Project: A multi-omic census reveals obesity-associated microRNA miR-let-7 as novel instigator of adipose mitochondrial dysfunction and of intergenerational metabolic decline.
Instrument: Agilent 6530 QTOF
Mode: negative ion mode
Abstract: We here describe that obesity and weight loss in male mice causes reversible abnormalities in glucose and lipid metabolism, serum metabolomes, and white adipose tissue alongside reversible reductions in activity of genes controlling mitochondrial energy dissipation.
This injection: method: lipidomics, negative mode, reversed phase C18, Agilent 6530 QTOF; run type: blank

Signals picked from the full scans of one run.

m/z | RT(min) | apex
155.029 | 8.44 | 1.2e3
295.227 | 8.44 | 9.8e2
160.062 | 8.44 | 9.6e2
325.184 | 8.44 | 9.5e2
219.006 | 8.45 | 1.6e3
269.088 | 8.45 | 1.6e3
485.009 | 8.46 | 1.6e3
505.003 | 8.46 | 1.4e3
740.676 | 8.46 | 1.3e3
678.642 | 8.46 | 1.1e3
605.003 | 8.47 | 1.2e3
766.690 | 8.47 | 1.1e3
198.974 | 8.47 | 9.4e2
447.034 | 8.48 | 1.2e3
680.648 | 8.48 | 1.1e3
745.003 | 8.48 | 1.1e3
687.003 | 8.48 | 9.1e2
253.030 | 8.49 | 1.3e3
794.649 | 8.49 | 1.2e3
181.071 | 8.49 | 1.1e3
455.099 | 8.49 | 1.1e3
307.028 | 8.49 | 1.0e3
255.010 | 8.49 | 9.8e2
335.034 | 8.50 | 1.7e3
171.102 | 8.51 | 1.4e3
335.039 | 8.51 | 1.3e3
134.047 | 8.51 | 1.0e3
397.226 | 8.51 | 9.9e2
292.029 | 8.52 | 9.5e2
240.983 | 8.53 | 1.3e3
138.020 | 8.53 | 1.2e3
520.965 | 8.53 | 1.1e3
663.007 | 8.53 | 9.3e2
708.651 | 8.54 | 1.6e3
269.246 | 8.54 | 1.3e3
529.642 | 8.54 | 1.0e3
253.033 | 8.55 | 1.6e3
482.151 | 8.55 | 1.4e3
489.290 | 8.55 | 1.1e3
297.243 | 8.55 | 1.0e3
142.115 | 8.55 | 9.8e2
202.036 | 8.56 | 1.2e3
949.000 | 8.56 | 1.0e3
423.131 | 8.57 | 1.3e3
255.013 | 8.57 | 1.1e3
642.995 | 8.57 | 1.1e3
157.084 | 8.57 | 1.1e3
684.979 | 8.57 | 1.1e3
374.022 | 8.57 | 1.0e3
487.305 | 8.57 | 9.9e2
745.002 | 8.57 | 9.5e2
157.122 | 8.58 | 1.7e3
438.969 | 8.58 | 1.4e3
239.000 | 8.58 | 1.2e3
234.975 | 8.58 | 1.2e3
297.086 | 8.58 | 1.2e3
430.156 | 8.58 | 1.2e3
389.017 | 8.59 | 1.1e3
139.002 | 8.59 | 9.5e2
602.973 | 8.59 | 9.4e2
98.940 | 8.59 | 1.5e3
401.140 | 8.60 | 9.9e2
417.036 | 8.61 | 1.4e3
155.028 | 8.61 | 1.2e3
181.069 | 8.61 | 1.0e3
593.018 | 8.61 | 1.0e3
202.987 | 8.62 | 1.4e3
560.992 | 8.62 | 1.1e3
269.249 | 8.62 | 1.1e3
403.119 | 8.62 | 1.0e3
274.963 | 8.62 | 9.8e2
783.021 | 8.62 | 9.5e2
319.233 | 8.62 | 9.0e2
367.358 | 8.63 | 1.1e3
750.695 | 8.63 | 9.6e2
675.020 | 8.63 | 9.0e2
366.999 | 8.64 | 1.4e3
526.991 | 8.64 | 1.2e3
401.135 | 8.64 | 1.2e3
489.287 | 8.64 | 1.1e3
159.109 | 8.64 | 1.1e3
241.217 | 8.64 | 1.0e3
826.994 | 8.64 | 9.6e2
965.997 | 8.64 | 1.4e3
288.018 | 8.64 | 1.4e3
146.969 | 8.65 | 1.2e3
546.015 | 8.65 | 1.1e3
744.997 | 8.65 | 1.1e3
520.907 | 8.65 | 9.4e2
253.033 | 8.66 | 1.7e3
421.158 | 8.66 | 1.4e3
403.124 | 8.66 | 1.2e3
634.038 | 8.66 | 1.2e3
121.033 | 8.67 | 1.7e3
158.938 | 8.67 | 1.4e3
301.008 | 8.67 | 1.4e3
225.012 | 8.68 | 1.8e3
383.174 | 8.68 | 1.1e3
129.976 | 8.68 | 1.1e3
203.028 | 8.69 | 1.4e3
284.270 | 8.69 | 1.3e3
806.992 | 8.69 | 1.1e3
687.009 | 8.69 | 1.1e3
240.982 | 8.69 | 1.0e3
288.012 | 8.69 | 1.6e3
367.004 | 8.69 | 1.1e3
303.002 | 8.69 | 9.8e2
422.990 | 8.69 | 9.1e2
423.142 | 8.70 | 1.3e3
838.672 | 8.70 | 1.1e3
325.183 | 8.70 | 9.5e2
202.032 | 8.71 | 1.4e3
138.022 | 8.71 | 1.1e3
1036.994 | 8.71 | 1.0e3
161.045 | 8.71 | 9.1e2
171.099 | 8.72 | 1.5e3
808.668 | 8.72 | 1.3e3
504.134 | 8.72 | 9.9e2
692.656 | 8.73 | 1.6e3
226.980 | 8.73 | 1.5e3
288.019 | 8.73 | 1.7e3
219.006 | 8.73 | 1.6e3
282.972 | 8.73 | 9.6e2
419.234 | 8.73 | 9.2e2
730.645 | 8.74 | 1.2e3
269.243 | 8.74 | 1.1e3
352.212 | 8.74 | 9.9e2
216.937 | 8.74 | 9.3e2
155.029 | 8.75 | 1.5e3
160.060 | 8.75 | 1.1e3
808.662 | 8.76 | 1.6e3
694.669 | 8.76 | 1.6e3
716.035 | 8.76 | 1.0e3
240.098 | 8.77 | 1.3e3
146.972 | 8.77 | 1.2e3
284.993 | 8.77 | 1.2e3
834.680 | 8.77 | 1.1e3
240.096 | 8.78 | 1.6e3
269.247 | 8.78 | 1.3e3
307.027 | 8.78 | 1.1e3
390.004 | 8.78 | 1.0e3
560.996 | 8.78 | 9.1e2
240.978 | 8.78 | 1.5e3
195.087 | 8.78 | 1.2e3
157.086 | 8.78 | 1.1e3
381.235 | 8.78 | 9.1e2
203.027 | 8.79 | 1.4e3
781.708 | 8.79 | 9.9e2
605.006 | 8.80 | 1.3e3
305.164 | 8.81 | 1.7e3
382.135 | 8.81 | 9.7e2
198.976 | 8.83 | 1.3e3
520.972 | 8.83 | 1.2e3
297.242 | 8.83 | 1.2e3
253.034 | 8.84 | 1.6e3
301.010 | 8.84 | 1.3e3
581.022 | 8.84 | 1.0e3
159.076 | 8.85 | 1.7e3
238.999 | 8.85 | 1.3e3
146.976 | 8.85 | 9.8e2
873.024 | 8.86 | 1.6e3
1037.000 | 8.86 | 1.3e3
447.025 | 8.86 | 1.2e3
364.977 | 8.86 | 1.1e3
389.023 | 8.86 | 9.2e2
96.967 | 8.88 | 1.3e3
307.022 | 8.88 | 1.1e3
182.989 | 8.88 | 1.1e3
560.990 | 8.89 | 1.0e3
226.000 | 8.90 | 1.2e3
180.977 | 8.90 | 1.1e3
221.001 | 8.91 | 1.7e3
423.131 | 8.92 | 1.3e3
192.960 | 8.92 | 1.1e3
1079.977 | 8.92 | 1.0e3
195.997 | 8.92 | 9.6e2
157.122 | 8.93 | 1.5e3
240.978 | 8.93 | 1.4e3
489.284 | 8.93 | 1.3e3
792.858 | 8.95 | 1.5e3
269.244 | 8.95 | 1.3e3
403.122 | 8.95 | 1.3e3
520.910 | 8.95 | 1.1e3
157.082 | 8.95 | 1.0e3
240.100 | 8.95 | 1.0e3
297.084 | 8.96 | 1.5e3
792.024 | 8.96 | 9.7e2
764.713 | 8.96 | 9.0e2
179.058 | 8.97 | 1.6e3
520.974 | 8.97 | 1.1e3
288.012 | 8.98 | 1.5e3
852.691 | 8.98 | 1.4e3
181.071 | 8.98 | 1.3e3
366.995 | 8.99 | 1.5e3
605.001 | 8.99 | 1.2e3
195.993 | 8.99 | 1.2e3
374.019 | 8.99 | 1.1e3
822.677 | 8.99 | 1.1e3
292.031 | 8.99 | 1.0e3
706.669 | 8.99 | 1.0e3
